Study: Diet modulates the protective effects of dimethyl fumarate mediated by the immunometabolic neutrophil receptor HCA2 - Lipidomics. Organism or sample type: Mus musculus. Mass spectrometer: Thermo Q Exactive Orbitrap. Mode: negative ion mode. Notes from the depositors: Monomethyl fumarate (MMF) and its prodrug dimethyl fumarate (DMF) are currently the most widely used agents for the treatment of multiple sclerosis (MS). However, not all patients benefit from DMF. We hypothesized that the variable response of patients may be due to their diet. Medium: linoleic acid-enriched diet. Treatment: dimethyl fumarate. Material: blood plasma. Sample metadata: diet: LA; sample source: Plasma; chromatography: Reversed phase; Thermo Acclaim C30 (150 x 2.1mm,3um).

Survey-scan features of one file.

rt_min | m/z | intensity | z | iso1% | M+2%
7.42 | 1214.500 | 1.3e5 | - | - | -
7.42 | 1654.113 | 1.2e5 | 1 | 138 | -
7.42 | 839.559 | 1.1e5 | - | - | -
7.42 | 1529.063 | 1.1e5 | - | - | -
7.42 | 1876.039 | 1.0e5 | 1 | 123 | -
7.42 | 864.532 | 8.8e4 | 1 | 66 | -
7.42 | 1596.047 | 8.2e4 | - | - | -
7.42 | 906.549 | 7.7e4 | - | - | -
7.42 | 1665.043 | 6.7e4 | - | - | -
7.42 | 1300.456 | 6.7e4 | - | - | -
7.42 | 1000.508 | 5.7e4 | - | - | -
7.47 | 978.491 | 7.0e5 | 1 | 58 | 19
7.47 | 721.551 | 6.8e5 | 1 | 48 | -
7.47 | 831.503 | 5.9e5 | 1 | 47 | -
7.47 | 1046.478 | 5.0e5 | 1 | 47 | -
7.47 | 1504.059 | 3.6e5 | - | - | -
7.47 | 1554.075 | 3.5e5 | 1 | 91 | -
7.47 | 842.555 | 3.5e5 | 1 | 62 | -
7.47 | 661.529 | 3.4e5 | - | - | -
7.47 | 1114.466 | 3.0e5 | 1 | 59 | -
7.47 | 1690.051 | 2.8e5 | 1 | 100 | -
7.47 | 1622.061 | 2.7e5 | 1 | 118 | -
7.47 | 1758.038 | 2.1e5 | 1 | 89 | -
7.47 | 868.571 | 1.9e5 | 1 | 45 | -
7.47 | 1182.452 | 1.6e5 | - | - | -
7.47 | 1826.026 | 1.6e5 | - | - | -
7.47 | 820.516 | 1.5e5 | 1 | 35 | -
7.47 | 1422.810 | 1.5e5 | 1 | 71 | -
7.47 | 1894.015 | 1.2e5 | 1 | 79 | -
7.47 | 954.534 | 1.1e5 | - | - | -
7.47 | 1662.072 | 9.5e4 | - | - | -
7.47 | 1945.019 | 6.6e4 | - | - | -
7.47 | 1798.042 | 6.2e4 | 1 | 89 | -
7.47 | 1883.995 | 5.6e4 | - | - | -
7.47 | 936.559 | 5.4e4 | - | - | -
7.53 | 901.545 | 9.5e5 | 1 | 53 | 14
7.53 | 696.542 | 2.8e5 | 1 | 44 | -
7.58 | 1372.794 | 4.8e5 | - | - | -
7.58 | 781.487 | 4.4e5 | 1 | 40 | -
7.58 | 916.533 | 2.8e5 | - | - | -
7.58 | 1530.074 | 1.9e5 | 1 | 144 | 71
7.58 | 927.491 | 6.3e4 | - | - | -
7.63 | 936.520 | 8.0e5 | 1 | 90 | 27
7.63 | 836.545 | 7.6e5 | 1 | 46 | -
7.63 | 705.555 | 6.7e5 | 1 | 39 | -
7.63 | 907.535 | 5.3e5 | - | - | -
7.63 | 1004.507 | 4.9e5 | 1 | 100 | 33
7.63 | 795.519 | 4.6e5 | 1 | 65 | 24
7.63 | 1557.087 | 4.3e5 | 1 | 94 | -
7.63 | 614.482 | 4.1e5 | 1 | 35 | -
7.63 | 924.627 | 3.7e5 | - | - | -
7.63 | 924.577 | 3.4e5 | - | - | -
7.63 | 1625.074 | 2.8e5 | 1 | 92 | 54
7.63 | 847.598 | 2.7e5 | - | - | -
7.63 | 1339.733 | 2.7e5 | - | - | -
7.63 | 844.570 | 2.5e5 | 1 | 57 | -
7.63 | 833.564 | 2.3e5 | - | - | -
7.63 | 1556.087 | 2.2e5 | - | - | -
7.63 | 1580.089 | 2.1e5 | 1 | 116 | -
7.63 | 788.519 | 2.0e5 | - | - | -
7.63 | 526.484 | 2.0e5 | - | - | -
7.63 | 1598.063 | 1.9e5 | 1 | 116 | -
7.63 | 1648.078 | 1.8e5 | 1 | 110 | -
7.63 | 1624.072 | 1.7e5 | - | - | -
7.63 | 1760.052 | 1.4e5 | 1 | 113 | 99
7.63 | 1716.068 | 1.4e5 | - | - | -
7.63 | 1666.055 | 1.2e5 | 1 | 125 | -
7.63 | 1784.054 | 1.1e5 | 1 | 100 | -
7.63 | 1734.045 | 1.1e5 | - | - | -
7.63 | 1803.032 | 8.4e4 | - | - | -
7.63 | 362.167 | 6.6e4 | - | - | -
7.69 | 1054.523 | 8.5e5 | 1 | 64 | -
7.69 | 786.508 | 5.9e5 | - | - | -
7.69 | 1606.105 | 5.6e5 | 1 | 136 | -
7.69 | 1656.124 | 4.8e5 | 1 | 105 | -
7.69 | 1122.510 | 4.5e5 | - | - | -
7.69 | 1674.093 | 4.4e5 | 1 | 142 | -
7.69 | 1742.079 | 3.5e5 | - | - | -
7.69 | 875.493 | 2.6e5 | - | - | -
7.69 | 1810.067 | 2.2e5 | 1 | 119 | -
7.69 | 405.189 | 1.6e5 | - | - | -
7.69 | 1692.062 | 1.6e5 | 1 | 147 | -
7.69 | 1258.484 | 1.6e5 | - | - | -
7.69 | 1699.099 | 1.5e5 | - | - | -
7.69 | 841.534 | 1.3e5 | - | - | -
7.69 | 1878.047 | 1.3e5 | - | - | -
7.69 | 745.503 | 1.2e5 | - | - | -
7.69 | 1853.043 | 1.1e5 | - | - | -
7.69 | 1828.036 | 8.8e4 | - | - | -
7.69 | 1946.035 | 8.1e4 | - | - | -
7.69 | 531.442 | 6.3e4 | - | - | -
7.75 | 864.574 | 3.3e5 | - | - | -
7.75 | 894.587 | 2.7e5 | - | - | -
7.75 | 1630.107 | 2.0e5 | 1 | 97 | -
7.75 | 850.477 | 1.9e5 | - | - | -
7.75 | 1767.083 | 1.1e5 | - | - | -
7.81 | 768.543 | 9.2e5 | 1 | 45 | -
7.81 | 822.595 | 8.4e5 | 1 | 44 | -
7.81 | 808.550 | 7.3e5 | 1 | 54 | -
7.81 | 1731.067 | 5.4e5 | 1 | 93 | -
7.81 | 1799.056 | 3.8e5 | 1 | 96 | -
7.81 | 862.562 | 3.8e5 | 1 | 61 | -
7.81 | 795.559 | 3.7e5 | - | - | -
7.81 | 583.494 | 2.7e5 | - | - | -
7.81 | 1867.041 | 2.0e5 | 1 | 117 | -
7.81 | 1011.470 | 9.7e4 | - | - | -
7.86 | 1613.061 | 7.8e5 | 1 | 94 | 50
7.86 | 1663.080 | 7.3e5 | 1 | 103 | -
7.86 | 1740.028 | 7.1e5 | 1 | 44 | -
7.86 | 1129.469 | 6.2e5 | - | - | -
7.86 | 1681.049 | 4.0e5 | 1 | 111 | 76
7.86 | 771.517 | 3.7e5 | 1 | 40 | -
7.86 | 831.547 | 3.3e5 | - | - | -
7.86 | 1749.036 | 3.3e5 | 1 | 111 | 59
7.86 | 618.477 | 2.8e5 | - | - | -
7.86 | 942.498 | 2.5e5 | - | - | -
7.86 | 939.522 | 2.2e5 | - | - | -
7.86 | 969.533 | 2.2e5 | 1 | 46 | -
7.86 | 1817.022 | 2.1e5 | 1 | 88 | -
7.86 | 2522.591 | 2.0e5 | 1 | 93 | 70
7.86 | 858.590 | 1.8e5 | - | - | -
7.86 | 2545.580 | 1.7e5 | - | - | -
7.86 | 1877.010 | 1.5e5 | - | - | -
7.86 | 2655.534 | 1.5e5 | - | - | -
7.86 | 2497.590 | 1.3e5 | 1 | 108 | -
7.86 | 2629.547 | 1.0e5 | - | - | -
7.86 | 2608.576 | 8.0e4 | - | - | -
7.92 | 1707.065 | 8.6e5 | 1 | 81 | 50
7.92 | 1775.050 | 4.8e5 | 1 | 109 | 60
7.92 | 762.531 | 4.7e5 | - | - | -
7.92 | 1063.690 | 4.5e5 | - | - | -
7.92 | 1764.038 | 3.7e5 | - | - | -
7.92 | 1843.037 | 3.3e5 | 1 | 90 | 59
7.92 | 1766.043 | 3.1e5 | - | - | -
7.92 | 712.494 | 2.5e5 | - | - | -
7.92 | 759.567 | 1.9e5 | - | - | -
7.92 | 1911.026 | 1.8e5 | - | - | -
7.92 | 1833.024 | 1.8e5 | - | - | -
7.92 | 2547.586 | 1.6e5 | - | - | -
7.92 | 2589.566 | 1.6e5 | 1 | 79 | -
7.92 | 760.491 | 1.5e5 | - | - | -
7.92 | 2614.564 | 1.5e5 | 1 | 113 | -
7.92 | 2624.569 | 1.3e5 | 1 | 131 | -
7.92 | 2574.582 | 1.1e5 | - | - | -
7.92 | 2632.560 | 1.0e5 | - | - | -
7.92 | 2683.569 | 1.0e5 | - | - | -
7.92 | 1979.010 | 1.0e5 | - | - | -
7.92 | 1793.048 | 9.0e4 | - | - | -
7.92 | 2710.555 | 8.6e4 | - | - | -
7.92 | 378.153 | 8.4e4 | - | - | -
7.92 | 1969.001 | 8.4e4 | - | - | -
7.92 | 2692.563 | 7.7e4 | - | - | -
7.97 | 1019.510 | 9.7e5 | 1 | 55 | -
7.97 | 1608.119 | 7.0e5 | 1 | 81 | -
7.97 | 1109.694 | 5.2e5 | 1 | 67 | -
7.97 | 1676.108 | 4.6e5 | 1 | 85 | 51
7.97 | 1801.066 | 4.1e5 | 1 | 85 | 51
7.97 | 693.472 | 4.1e5 | - | - | -
7.97 | 717.520 | 3.0e5 | - | - | -
7.97 | 1582.101 | 2.9e5 | - | - | -
7.97 | 1768.085 | 2.6e5 | 1 | 112 | 72
7.97 | 1690.101 | 2.4e5 | - | - | -
7.97 | 1869.053 | 2.3e5 | 1 | 103 | 55
7.97 | 1812.077 | 2.0e5 | 1 | 100 | -
7.97 | 1584.117 | 1.7e5 | - | - | -
7.97 | 1790.057 | 1.7e5 | - | - | -
7.97 | 843.553 | 1.5e5 | - | - | -
7.97 | 753.525 | 1.5e5 | - | - | -
7.97 | 817.534 | 1.5e5 | - | - | -
7.97 | 782.535 | 1.4e5 | - | - | -
7.97 | 1652.094 | 1.4e5 | - | - | -
7.97 | 2557.597 | 1.4e5 | - | - | -
7.97 | 1859.035 | 1.3e5 | 1 | 98 | -
7.97 | 2649.572 | 9.4e4 | - | - | -
7.97 | 1662.092 | 8.3e4 | - | - | -
7.97 | 2653.588 | 8.2e4 | - | - | -
7.97 | 2752.564 | 7.6e4 | - | - | -
8.03 | 1030.523 | 7.7e5 | 1 | 50 | 16
8.03 | 1087.497 | 5.1e5 | 1 | 55 | 21
8.03 | 762.504 | 4.7e5 | 1 | 44 | -
8.03 | 1098.510 | 4.3e5 | 1 | 50 | -
8.03 | 708.519 | 3.3e5 | 1 | 35 | -
8.03 | 1616.077 | 3.3e5 | - | - | -
8.03 | 1155.484 | 2.6e5 | 1 | 69 | -
8.03 | 1166.497 | 2.5e5 | 1 | 49 | -
8.03 | 941.494 | 1.7e5 | - | - | -
8.03 | 1684.060 | 1.7e5 | - | - | -
8.03 | 1223.469 | 1.5e5 | - | - | -
8.03 | 1720.073 | 1.5e5 | - | - | -
8.03 | 1938.041 | 1.4e5 | - | - | -
8.03 | 1819.031 | 1.4e5 | 1 | 77 | -
8.03 | 648.498 | 1.1e5 | - | - | -
8.03 | 1887.019 | 1.0e5 | - | - | -
8.03 | 897.557 | 9.4e4 | - | - | -
8.03 | 1926.037 | 8.5e4 | - | - | -
8.08 | 684.543 | 9.1e5 | 1 | 37 | -
8.08 | 730.549 | 7.3e5 | - | - | -
8.08 | 969.494 | 6.2e5 | - | - | -
8.08 | 806.601 | 4.9e5 | - | - | -
8.08 | 968.564 | 2.6e5 | - | - | -
